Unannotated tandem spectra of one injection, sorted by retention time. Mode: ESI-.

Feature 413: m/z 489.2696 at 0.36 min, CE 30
[59.0140, 100],[61.9884, 91],[119.0455, 60],[367.0031, 79]

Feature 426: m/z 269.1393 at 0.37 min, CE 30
[153.8997, 100]

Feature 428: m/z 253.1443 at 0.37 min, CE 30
[209.1553, 100]

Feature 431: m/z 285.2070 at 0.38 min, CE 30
[59.0139, 96],[285.2074, 100]

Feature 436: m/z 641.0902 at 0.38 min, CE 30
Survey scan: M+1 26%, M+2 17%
[94.9969, 100],[134.1203, 68],[378.1644, 77],[521.0483, 72]

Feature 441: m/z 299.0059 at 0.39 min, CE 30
[59.0138, 18],[87.0093, 11],[217.0025, 100]

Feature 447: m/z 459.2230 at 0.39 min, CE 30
[57.0347, 36],[59.0139, 100],[61.9886, 50],[87.0088, 40]
[140.8750, 36],[253.7459, 40],[330.7880, 46],[459.2285, 63]

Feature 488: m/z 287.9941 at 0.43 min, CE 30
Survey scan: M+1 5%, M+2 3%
[53.0547, 12],[59.0137, 100],[227.9718, 13]

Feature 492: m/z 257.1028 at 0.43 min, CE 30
[256.2063, 23],[256.2359, 100],[257.1050, 33],[257.1393, 39]
[257.1753, 24],[257.2411, 28]

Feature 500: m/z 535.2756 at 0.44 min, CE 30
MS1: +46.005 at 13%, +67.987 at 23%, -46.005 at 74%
[59.0139, 87],[61.9883, 100],[64.6362, 84],[90.8349, 69]
[160.7610, 82],[251.4420, 73]

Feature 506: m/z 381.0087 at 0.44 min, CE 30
[50.2753, 14],[61.9883, 23],[73.6148, 15],[74.1947, 14]
[96.4961, 14],[115.0582, 13],[217.0031, 100]

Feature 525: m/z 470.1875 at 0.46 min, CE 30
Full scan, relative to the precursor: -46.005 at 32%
[53.2934, 22],[61.9883, 100],[68.5420, 27],[79.7468, 23]
[97.8124, 21],[100.1338, 25],[139.6925, 22],[256.8535, 26]

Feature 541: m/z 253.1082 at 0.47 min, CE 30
[122.9189, 31],[174.1940, 33],[209.1554, 100]

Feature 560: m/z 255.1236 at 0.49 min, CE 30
[73.0294, 62],[255.1231, 100]

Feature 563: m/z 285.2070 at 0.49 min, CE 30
[59.0137, 91],[285.2070, 100]

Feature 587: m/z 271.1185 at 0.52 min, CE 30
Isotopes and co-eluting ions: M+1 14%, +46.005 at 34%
[59.0139, 56],[87.0092, 36],[108.9207, 34],[254.2346, 37]
[271.1204, 100]

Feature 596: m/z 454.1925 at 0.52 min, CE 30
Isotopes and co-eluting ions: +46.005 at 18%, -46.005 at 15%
[58.0233, 21],[59.0136, 19],[61.9882, 100],[192.8535, 20]

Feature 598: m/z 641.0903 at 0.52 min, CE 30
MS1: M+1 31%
[92.2308, 54],[94.9969, 100],[96.3190, 64],[101.4395, 49]
[104.8830, 51],[107.6992, 51],[132.2443, 52]

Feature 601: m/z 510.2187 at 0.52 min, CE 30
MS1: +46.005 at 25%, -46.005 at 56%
[59.0137, 21],[61.9883, 100],[95.7233, 22],[121.0301, 20]
[196.5888, 20]

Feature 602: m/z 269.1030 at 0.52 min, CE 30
[122.0624, 100]

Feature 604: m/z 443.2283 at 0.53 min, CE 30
[56.0395, 79],[59.0140, 100],[67.9215, 74],[104.0046, 83]

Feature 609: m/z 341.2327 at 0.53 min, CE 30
[53.4412, 61],[53.6836, 67],[55.1784, 56],[59.0140, 83]
[244.8987, 61],[341.2305, 100]

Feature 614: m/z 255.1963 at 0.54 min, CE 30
[251.7832, 10],[255.1967, 100]

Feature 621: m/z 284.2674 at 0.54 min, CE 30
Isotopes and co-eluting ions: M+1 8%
[65.4186, 10],[87.0087, 10],[98.3871, 10],[132.0269, 9]
[284.2679, 100]

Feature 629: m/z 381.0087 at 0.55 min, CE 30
[80.3441, 23],[141.0685, 19],[149.7555, 19],[217.0035, 100]
[313.5012, 19]

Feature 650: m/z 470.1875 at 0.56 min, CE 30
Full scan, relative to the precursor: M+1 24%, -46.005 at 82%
[61.9883, 100],[80.8893, 23],[231.0405, 25],[242.7778, 23]
[279.9055, 23],[347.9647, 23]

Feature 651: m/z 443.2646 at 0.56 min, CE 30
[55.7667, 51],[59.0138, 100],[73.7876, 56],[77.4507, 57]
[87.0092, 72],[100.8351, 53]

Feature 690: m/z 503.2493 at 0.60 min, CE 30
[56.8984, 70],[59.0138, 100],[131.9014, 97],[253.3189, 75]
[261.8345, 69],[429.9565, 75]

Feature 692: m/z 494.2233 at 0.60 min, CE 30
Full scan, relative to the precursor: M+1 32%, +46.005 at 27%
[61.9881, 100],[61.9989, 20],[68.8124, 18],[74.6689, 20]
[155.0986, 18]

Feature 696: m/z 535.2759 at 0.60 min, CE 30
[60.9226, 73],[72.9287, 70],[80.5515, 74],[108.5520, 81]
[126.7837, 100],[163.5006, 83],[368.8284, 71]

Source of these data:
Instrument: Thermo Orbitrap ID-X Tribrid
Preparation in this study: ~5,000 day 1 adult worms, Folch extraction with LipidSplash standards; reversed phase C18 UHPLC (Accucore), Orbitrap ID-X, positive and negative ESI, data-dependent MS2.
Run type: pooled QC
Method: negative mode lipidomics, C18
This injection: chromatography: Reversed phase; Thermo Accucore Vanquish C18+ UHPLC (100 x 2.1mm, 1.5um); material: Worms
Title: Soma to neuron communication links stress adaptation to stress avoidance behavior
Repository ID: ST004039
